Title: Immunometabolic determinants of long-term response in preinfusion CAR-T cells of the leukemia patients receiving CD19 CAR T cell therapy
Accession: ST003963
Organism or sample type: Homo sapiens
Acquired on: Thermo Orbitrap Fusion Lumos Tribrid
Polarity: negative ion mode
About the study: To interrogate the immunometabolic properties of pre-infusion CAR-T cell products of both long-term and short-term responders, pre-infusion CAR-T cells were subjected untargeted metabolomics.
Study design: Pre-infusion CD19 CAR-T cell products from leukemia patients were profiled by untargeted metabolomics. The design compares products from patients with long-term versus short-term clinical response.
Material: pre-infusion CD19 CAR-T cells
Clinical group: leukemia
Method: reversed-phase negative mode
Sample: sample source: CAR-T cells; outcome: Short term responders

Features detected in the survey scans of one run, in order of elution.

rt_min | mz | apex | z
8.22 | 432.9929 | 2.6e5 | -
8.22 | 503.0154 | 2.4e5 | -
8.22 | 286.9936 | 2.1e5 | -
8.22 | 473.0244 | 2.1e5 | -
8.22 | 495.0286 | 2.0e5 | -
8.22 | 413.0243 | 2.0e5 | -
8.22 | 412.9867 | 1.8e5 | -
8.22 | 489.0372 | 1.6e5 | -
8.22 | 543.0473 | 1.6e5 | -
8.22 | 483.0276 | 1.5e5 | -
8.22 | 461.0440 | 1.5e5 | -
8.22 | 487.0405 | 1.1e5 | -
8.22 | 473.0433 | 1.1e5 | -
8.22 | 438.9837 | 9.6e4 | -
8.23 | 456.9930 | 1.9e5 | -
8.23 | 202.1160 | 1.9e5 | -
8.23 | 523.0408 | 1.2e5 | -
8.23 | 571.0410 | 1.0e5 | -
8.24 | 463.0401 | 1.5e5 | -
8.24 | 130.9929 | 7.6e4 | -
8.25 | 655.1494 | 3.0e5 | -
8.25 | 511.0407 | 2.2e5 | -
8.25 | 479.0342 | 2.2e5 | -
8.25 | 557.0249 | 1.9e5 | -
8.25 | 445.0315 | 1.7e5 | -
8.25 | 127.0152 | 8.6e4 | -
8.25 | 775.5993 | 8.5e4 | -
8.25 | 475.0593 | 7.0e4 | -
8.25 | 129.0197 | 6.9e4 | -
8.25 | 265.0101 | 6.7e4 | -
8.26 | 404.9988 | 2.4e5 | -
8.26 | 477.0378 | 1.4e5 | -
8.26 | 428.9810 | 8.3e4 | -
8.27 | 418.9965 | 2.9e5 | -
8.27 | 515.0521 | 1.6e5 | -
8.27 | 527.0525 | 1.0e5 | -
8.27 | 497.0429 | 8.9e4 | -
8.27 | 459.0470 | 8.4e4 | -
8.27 | 332.9786 | 8.4e4 | -
8.27 | 406.0209 | 8.3e4 | -
8.27 | 437.0422 | 7.7e4 | -
8.27 | 194.9250 | 7.2e4 | -
8.27 | 185.0034 | 7.0e4 | -
8.28 | 425.0240 | 1.9e5 | -
8.29 | 476.9992 | 1.9e5 | -
8.29 | 328.9044 | 7.6e4 | -
8.29 | 111.0202 | 7.5e4 | -
8.29 | 178.9940 | 7.3e4 | -
8.30 | 437.0048 | 3.0e5 | -
8.30 | 408.9924 | 3.0e5 | -
8.30 | 376.9861 | 2.1e5 | -
8.30 | 525.0373 | 1.3e5 | -
8.30 | 460.9868 | 1.0e5 | -
8.30 | 404.9806 | 1.0e5 | -
8.30 | 215.1661 | 9.0e4 | -
8.30 | 208.9837 | 7.5e4 | -
8.30 | 591.0488 | 7.3e4 | -
8.31 | 440.9989 | 3.0e5 | -
8.31 | 463.0221 | 2.4e5 | -
8.31 | 497.0616 | 1.0e5 | -
8.31 | 286.9765 | 7.5e4 | -
8.32 | 491.0150 | 2.7e5 | -
8.32 | 499.0409 | 1.6e5 | -
8.32 | 505.0312 | 1.5e5 | -
8.32 | 299.2235 | 1.0e5 | -
8.32 | 166.9939 | 7.8e4 | -
8.33 | 201.9989 | 3.2e5 | -
8.33 | 202.1088 | 2.8e5 | -
8.33 | 452.9990 | 2.7e5 | -
8.33 | 529.0682 | 9.8e4 | -
8.33 | 447.0647 | 6.6e4 | -
8.34 | 501.0185 | 1.8e5 | -
8.34 | 808.2854 | 1.5e5 | -
8.34 | 187.9422 | 8.8e4 | -
8.35 | 442.9962 | 1.9e5 | -
8.35 | 470.9895 | 1.4e5 | -
8.35 | 485.0428 | 9.0e4 | -
8.35 | 579.0659 | 8.3e4 | -
8.35 | 428.9807 | 7.5e4 | -
8.37 | 202.0407 | 2.5e5 | -
8.37 | 191.1081 | 2.2e5 | -
8.37 | 560.9992 | 7.1e4 | -
8.37 | 422.9900 | 1.4e5 | -
8.37 | 313.2394 | 7.9e4 | -
8.38 | 285.2077 | 2.1e5 | -
8.38 | 414.9839 | 1.1e5 | -
8.38 | 344.9798 | 9.5e4 | -
8.38 | 505.0503 | 8.7e4 | -
8.38 | 307.0191 | 7.3e4 | -
8.39 | 483.0089 | 3.2e5 | -
8.39 | 475.0022 | 2.1e5 | -
8.39 | 533.0432 | 1.9e5 | -
8.39 | 436.9870 | 1.5e5 | -
8.39 | 450.9832 | 1.4e5 | -
8.39 | 531.0472 | 1.1e5 | -
8.39 | 218.9885 | 1.0e5 | -
8.39 | 437.0415 | 7.1e4 | -
8.39 | 289.0098 | 6.9e4 | -
8.39 | 541.0510 | 6.2e4 | -
8.40 | 463.0026 | 2.5e5 | -
8.40 | 471.0272 | 2.0e5 | -
8.40 | 517.0314 | 1.8e5 | -
8.40 | 639.0301 | 1.1e5 | -
8.40 | 581.0059 | 8.6e4 | -
8.40 | 503.0523 | 7.6e4 | -
8.41 | 473.0050 | 3.5e5 | -
8.41 | 411.0081 | 2.9e5 | -
8.41 | 513.0187 | 2.1e5 | -
8.41 | 521.0060 | 2.1e5 | -
8.41 | 502.9960 | 1.6e5 | -
8.41 | 482.9898 | 1.6e5 | -
8.41 | 545.0437 | 1.5e5 | -
8.41 | 547.0592 | 1.4e5 | -
8.41 | 515.0336 | 1.3e5 | -
8.41 | 599.0353 | 1.2e5 | -
8.41 | 550.9959 | 1.0e5 | -
8.41 | 199.0239 | 8.4e4 | -
8.41 | 232.9854 | 8.2e4 | -
8.41 | 519.0471 | 7.6e4 | -
8.41 | 328.9859 | 7.1e4 | -
8.41 | 244.9844 | 6.7e4 | -
8.41 | 507.0653 | 6.3e4 | -
8.42 | 449.0058 | 2.8e5 | -
8.42 | 485.0051 | 2.6e5 | -
8.42 | 481.0125 | 2.4e5 | -
8.42 | 253.0835 | 2.3e5 | -
8.42 | 444.9930 | 2.0e5 | -
8.42 | 595.0417 | 7.5e4 | -
8.42 | 255.0059 | 7.5e4 | -
8.43 | 527.0151 | 2.0e5 | -
8.43 | 506.9894 | 1.2e5 | -
8.43 | 613.0314 | 8.4e4 | -
8.43 | 577.0508 | 8.4e4 | -
8.43 | 186.9996 | 7.7e4 | -
8.44 | 201.0732 | 1.7e5 | -
8.44 | 235.0000 | 9.4e4 | -
8.45 | 509.0053 | 2.4e5 | -
8.45 | 454.9959 | 1.9e5 | -
8.45 | 222.0778 | 1.3e5 | -
8.45 | 183.9919 | 8.4e4 | -
8.45 | 212.9978 | 7.8e4 | -
8.46 | 529.0117 | 2.5e5 | -
8.46 | 513.0366 | 1.8e5 | -
8.46 | 521.0246 | 1.7e5 | -
8.46 | 541.0312 | 1.6e5 | -
8.46 | 514.9959 | 1.4e5 | -
8.46 | 538.9959 | 1.2e5 | -
8.46 | 146.9237 | 1.1e5 | -
8.46 | 537.0376 | 1.0e5 | -
8.46 | 625.0307 | 8.9e4 | -
8.46 | 675.0480 | 8.7e4 | -
8.46 | 271.0008 | 8.7e4 | -
8.46 | 486.9836 | 8.6e4 | -
8.46 | 530.9899 | 8.1e4 | -
8.46 | 131.0352 | 7.5e4 | -
8.46 | 564.9922 | 7.1e4 | -
8.46 | 130.9929 | 6.7e4 | -
8.47 | 202.0485 | 3.2e5 | -
8.47 | 501.0367 | 2.7e5 | -
8.47 | 202.1121 | 2.4e5 | -
8.47 | 469.0115 | 2.4e5 | -
8.47 | 517.0116 | 2.1e5 | -
8.47 | 458.9899 | 1.6e5 | -
8.47 | 565.0310 | 1.1e5 | -
8.47 | 593.0248 | 9.7e4 | -
8.47 | 241.0107 | 8.8e4 | -
8.47 | 294.9818 | 7.3e4 | -
8.48 | 553.0124 | 1.7e5 | -
8.48 | 542.9898 | 8.4e4 | -
8.49 | 489.0183 | 2.2e5 | -
8.49 | 539.0341 | 1.9e5 | -
8.49 | 543.0280 | 1.7e5 | -
8.49 | 494.9899 | 1.2e5 | -
8.49 | 633.0381 | 1.1e5 | -
8.49 | 402.9837 | 1.0e5 | -
8.49 | 563.0535 | 1.0e5 | -
8.49 | 208.9837 | 9.2e4 | -
8.49 | 209.0032 | 8.2e4 | -
8.50 | 549.0179 | 2.1e5 | -
8.50 | 535.0403 | 1.0e5 | -
8.51 | 497.0056 | 2.1e5 | -
8.51 | 539.0156 | 2.1e5 | -
8.51 | 587.0148 | 1.9e5 | -
8.51 | 555.0284 | 1.5e5 | -
8.51 | 557.0054 | 1.5e5 | -
8.51 | 426.9835 | 1.4e5 | -
8.51 | 390.9838 | 1.4e5 | -
8.51 | 589.0317 | 1.3e5 | -
8.51 | 665.0424 | 1.2e5 | -
8.51 | 129.0197 | 8.8e4 | -
8.51 | 427.0390 | 8.1e4 | -
8.51 | 557.0440 | 8.0e4 | -
8.51 | 497.0427 | 7.3e4 | -
8.51 | 356.9802 | 6.3e4 | -
8.51 | 161.0460 | 5.8e4 | -
8.52 | 547.0023 | 1.7e5 | -
8.52 | 562.9953 | 9.1e4 | -
8.53 | 631.0208 | 9.6e4 | -
8.53 | 593.0050 | 7.6e4 | -
8.54 | 499.0211 | 2.4e5 | -
8.54 | 531.0274 | 2.1e5 | -
8.54 | 551.0339 | 2.0e5 | -
8.54 | 561.0181 | 1.9e5 | -
8.54 | 559.0215 | 1.8e5 | -
8.54 | 635.0142 | 1.7e5 | -
8.54 | 623.0355 | 1.1e5 | -
8.54 | 603.0286 | 9.5e4 | -
8.54 | 383.0322 | 7.0e4 | -
8.55 | 524.2792 | 3.5e5 | -
8.55 | 563.0154 | 1.4e5 | -
8.55 | 605.0247 | 9.3e4 | -
8.56 | 446.9897 | 1.5e5 | -
8.56 | 256.9851 | 8.5e4 | -
8.57 | 434.9897 | 1.7e5 | -
8.57 | 575.0542 | 1.1e5 | -
8.57 | 649.0327 | 9.9e4 | -
8.57 | 627.0467 | 8.7e4 | -
8.57 | 564.9919 | 8.6e4 | -
8.57 | 629.0628 | 7.1e4 | -
8.57 | 547.0403 | 6.2e4 | -
8.58 | 567.0284 | 1.7e5 | -
8.58 | 535.0021 | 1.6e5 | -
8.58 | 593.0445 | 1.4e5 | -
8.58 | 229.1810 | 1.2e5 | -
8.58 | 548.9992 | 9.8e4 | -
8.58 | 613.0527 | 7.7e4 | -
8.59 | 520.9862 | 1.0e5 | -
8.59 | 559.0594 | 8.1e4 | -
8.59 | 270.9817 | 6.8e4 | -
8.60 | 573.0379 | 1.3e5 | -
8.60 | 591.0084 | 1.1e5 | -
8.60 | 404.9805 | 9.2e4 | -
8.60 | 210.9995 | 8.6e4 | -
8.61 | 531.0091 | 1.8e5 | -
8.61 | 551.0149 | 1.5e5 | -
8.61 | 533.0247 | 1.5e5 | -
8.61 | 591.0285 | 1.2e5 | -
8.61 | 321.0172 | 8.2e4 | -
8.61 | 605.0454 | 6.1e4 | -
8.61 | 505.0117 | 2.8e5 | -
8.61 | 529.0311 | 2.4e5 | -
8.61 | 523.0214 | 1.9e5 | -
8.61 | 507.0087 | 1.9e5 | -
8.61 | 523.0022 | 1.9e5 | -
8.61 | 277.1450 | 1.8e5 | -
8.61 | 478.9959 | 1.8e5 | -
8.61 | 555.0083 | 1.7e5 | -
8.61 | 524.9997 | 1.5e5 | -
8.61 | 577.0119 | 1.4e5 | -
8.61 | 629.0253 | 1.4e5 | -
8.61 | 775.5987 | 1.4e5 | -
8.61 | 559.0019 | 1.4e5 | -
8.61 | 577.0318 | 1.3e5 | -
8.61 | 549.0381 | 1.2e5 | -
8.61 | 661.0321 | 1.2e5 | -
8.61 | 536.9991 | 1.1e5 | -
8.61 | 595.0412 | 1.1e5 | -
8.61 | 579.0655 | 1.1e5 | -
8.61 | 540.9927 | 1.1e5 | -
8.61 | 575.0345 | 9.9e4 | -
8.61 | 637.0110 | 9.0e4 | -
8.61 | 597.0564 | 8.8e4 | -
8.61 | 667.0224 | 8.6e4 | -
8.61 | 572.9986 | 8.3e4 | -
8.61 | 185.0034 | 7.3e4 | -
8.61 | 428.9812 | 6.6e4 | -
8.62 | 830.5918 | 3.3e5 | -
8.62 | 537.0181 | 2.7e5 | -
8.62 | 515.0152 | 2.7e5 | -
8.62 | 495.0089 | 2.6e5 | -
8.62 | 547.0217 | 2.5e5 | -
8.62 | 569.0241 | 2.4e5 | -
8.62 | 561.0372 | 2.4e5 | -
8.62 | 490.9958 | 2.3e5 | -
8.62 | 201.0717 | 2.3e5 | -
8.62 | 493.0119 | 2.3e5 | -
8.62 | 466.9961 | 2.3e5 | -
8.62 | 511.0025 | 2.2e5 | -
8.62 | 487.0021 | 2.2e5 | -
8.62 | 509.0247 | 2.1e5 | -
8.62 | 512.9992 | 2.1e5 | -
8.62 | 339.2007 | 2.0e5 | -
8.62 | 583.0404 | 2.0e5 | -
8.62 | 583.0021 | 2.0e5 | -
8.62 | 579.0283 | 1.9e5 | -
8.62 | 468.9927 | 1.9e5 | -
8.62 | 545.0058 | 1.9e5 | -
8.62 | 597.0188 | 1.8e5 | -
8.62 | 617.0249 | 1.8e5 | -
8.62 | 747.5671 | 1.7e5 | -
8.62 | 571.0020 | 1.7e5 | -
8.62 | 599.0145 | 1.7e5 | -
8.62 | 613.0309 | 1.7e5 | -
8.62 | 615.0080 | 1.7e5 | -
8.62 | 565.0496 | 1.7e5 | -
8.62 | 579.0081 | 1.7e5 | -
8.62 | 854.5926 | 1.7e5 | -
8.62 | 325.1847 | 1.6e5 | -
8.62 | 609.0181 | 1.6e5 | -
8.62 | 563.0338 | 1.6e5 | -
8.62 | 742.5411 | 1.6e5 | -
8.62 | 573.0186 | 1.6e5 | -
8.62 | 492.9930 | 1.5e5 | -
8.62 | 527.0350 | 1.5e5 | -
8.62 | 633.0376 | 1.4e5 | -
8.62 | 647.0533 | 1.4e5 | -
8.62 | 623.0138 | 1.4e5 | -
8.62 | 581.0446 | 1.4e5 | -
8.62 | 643.0419 | 1.4e5 | -
8.62 | 526.9960 | 1.3e5 | -
8.62 | 611.0140 | 1.3e5 | -
8.62 | 516.9930 | 1.3e5 | -
8.62 | 681.0406 | 1.3e5 | -
8.62 | 553.0312 | 1.3e5 | -
8.62 | 587.0348 | 1.2e5 | -
8.62 | 627.0085 | 1.2e5 | -
8.62 | 584.9984 | 1.2e5 | -
8.62 | 607.0218 | 1.2e5 | -
8.62 | 595.0017 | 1.1e5 | -
8.62 | 530.9896 | 1.1e5 | -
8.62 | 605.0048 | 1.1e5 | -
8.62 | 474.9831 | 1.1e5 | -
8.62 | 271.2286 | 1.0e5 | -
8.62 | 254.9875 | 1.0e5 | -
8.62 | 552.9922 | 1.0e5 | -
8.62 | 178.9940 | 1.0e5 | -
8.62 | 354.9837 | 9.9e4 | -
8.62 | 496.9869 | 9.6e4 | -
8.62 | 574.9959 | 9.5e4 | -
8.62 | 529.0679 | 9.5e4 | -
8.62 | 395.0328 | 9.2e4 | -
8.62 | 472.9864 | 8.9e4 | -
8.62 | 596.9976 | 8.8e4 | -
8.62 | 625.0519 | 8.7e4 | -
8.62 | 647.0154 | 8.7e4 | -
8.62 | 385.0297 | 8.4e4 | -
8.62 | 885.5530 | 8.2e4 | -
8.62 | 601.0107 | 8.2e4 | -
8.62 | 130.9929 | 8.0e4 | -
8.62 | 569.0445 | 7.6e4 | -
8.62 | 452.9810 | 7.5e4 | -
8.62 | 481.0497 | 7.5e4 | -
8.62 | 553.0502 | 7.4e4 | -
8.62 | 154.9928 | 7.0e4 | -
8.63 | 178.2914 | 2.9e5 | -
8.63 | 443.0149 | 2.6e5 | -
8.63 | 565.0119 | 1.9e5 | -
8.63 | 541.0124 | 1.9e5 | -
8.63 | 499.0031 | 1.8e5 | -
8.63 | 519.0088 | 1.7e5 | -
8.63 | 543.0088 | 1.7e5 | -
8.63 | 567.0082 | 1.6e5 | -
8.63 | 581.0246 | 1.5e5 | -
8.63 | 585.0187 | 1.5e5 | -
8.63 | 603.0087 | 1.3e5 | -
8.63 | 611.0349 | 1.3e5 | -
8.63 | 571.0216 | 1.3e5 | -
8.63 | 575.0151 | 1.2e5 | -
8.63 | 589.0119 | 1.2e5 | -
8.63 | 504.9932 | 1.1e5 | -
8.63 | 518.9896 | 9.8e4 | -
8.63 | 725.0441 | 9.7e4 | -
8.63 | 621.0183 | 9.6e4 | -
8.63 | 617.0039 | 9.1e4 | -
8.63 | 462.9840 | 8.8e4 | -
8.64 | 808.3127 | 2.9e5 | -
8.64 | 525.0183 | 1.8e5 | -
8.64 | 545.0254 | 1.6e5 | -
8.64 | 569.0047 | 1.1e5 | -
8.64 | 528.9925 | 9.8e4 | -
8.64 | 484.9861 | 9.5e4 | -
8.64 | 433.0481 | 8.6e4 | -
8.64 | 440.9810 | 7.0e4 | -
8.64 | 127.0152 | 6.8e4 | -
8.65 | 593.0249 | 1.1e5 | -
8.68 | 655.0421 | 6.8e4 | -
8.69 | 240.0652 | 9.1e4 | -
8.69 | 679.0594 | 5.9e4 | -
8.71 | 766.5413 | 1.1e5 | -
8.71 | 693.0386 | 9.3e4 | -
8.71 | 461.0435 | 5.9e4 | -
8.72 | 575.0545 | 7.9e4 | -
8.73 | 526.2946 | 2.6e5 | -
8.73 | 530.9897 | 6.2e4 | -
8.74 | 508.9864 | 8.8e4 | -
8.75 | 202.0449 | 3.2e5 | -
8.75 | 631.0207 | 1.3e5 | -
8.75 | 560.9986 | 9.6e4 | -
8.75 | 605.0251 | 9.6e4 | -
8.75 | 378.9839 | 7.4e4 | -
8.76 | 675.0482 | 9.4e4 | -
8.76 | 187.9423 | 7.7e4 | -
8.76 | 532.9859 | 6.1e4 | -
8.76 | 321.0173 | 6.1e4 | -
8.77 | 202.1151 | 2.6e5 | -
8.77 | 596.9980 | 7.6e4 | -
8.77 | 131.0352 | 7.1e4 | -
8.77 | 129.0197 | 6.8e4 | -
8.78 | 587.0350 | 7.9e4 | -
8.78 | 497.0428 | 6.8e4 | -
